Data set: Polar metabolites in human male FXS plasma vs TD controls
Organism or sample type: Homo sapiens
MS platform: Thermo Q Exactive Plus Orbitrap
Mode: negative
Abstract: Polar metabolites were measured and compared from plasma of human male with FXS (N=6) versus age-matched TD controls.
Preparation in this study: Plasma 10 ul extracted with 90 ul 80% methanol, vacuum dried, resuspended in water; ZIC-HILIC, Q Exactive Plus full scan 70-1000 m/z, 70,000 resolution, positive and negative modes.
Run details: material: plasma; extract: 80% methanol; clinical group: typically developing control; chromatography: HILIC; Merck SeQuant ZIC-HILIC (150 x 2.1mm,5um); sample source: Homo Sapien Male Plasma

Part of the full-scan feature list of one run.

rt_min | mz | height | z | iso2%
6.00 | 93.044 | 1.5e5 | - | -
6.00 | 98.035 | 1.4e5 | - | -
6.00 | 167.034 | 1.4e5 | - | -
6.00 | 174.016 | 1.0e5 | - | -
6.00 | 172.965 | 7.9e4 | - | -
6.00 | 307.994 | 7.8e4 | - | -
6.00 | 235.953 | 7.8e4 | - | -
6.00 | 164.034 | 7.2e4 | - | -
6.00 | 156.951 | 7.2e4 | - | -
6.00 | 126.030 | 6.5e4 | - | -
6.00 | 278.125 | 1.7e5 | - | -
6.02 | 255.087 | 5.4e5 | - | -
6.02 | 134.027 | 2.0e5 | - | -
6.02 | 211.097 | 6.7e4 | - | -
6.04 | 94.991 | 1.0e5 | - | -
6.04 | 158.081 | 1.0e5 | - | -
6.04 | 139.039 | 6.7e4 | - | -
6.07 | 94.976 | 1.6e5 | - | -
6.07 | 102.018 | 1.2e5 | - | -
6.07 | 163.051 | 1.2e5 | - | -
6.07 | 89.036 | 9.6e4 | - | -
6.07 | 137.986 | 9.3e4 | - | -
6.07 | 172.949 | 9.3e4 | - | -
6.07 | 183.052 | 9.1e4 | - | -
6.07 | 95.012 | 8.7e4 | - | -
6.07 | 256.091 | 6.9e4 | - | -
6.07 | 297.153 | 3.4e5 | - | -
6.09 | 99.007 | 3.4e5 | - | -
6.09 | 110.975 | 2.9e5 | - | -
6.09 | 161.008 | 1.1e5 | - | -
6.09 | 166.050 | 7.8e4 | - | -
6.12 | 222.098 | 1.3e5 | - | -
6.12 | 156.066 | 9.5e4 | - | -
6.12 | 224.027 | 6.7e4 | - | -
6.12 | 328.133 | 1.9e5 | - | -
6.14 | 152.001 | 4.9e5 | - | -
6.14 | 339.200 | 3.4e5 | 1 | -
6.14 | 185.042 | 2.5e5 | - | -
6.14 | 326.188 | 2.0e5 | - | -
6.14 | 79.956 | 1.3e5 | - | -
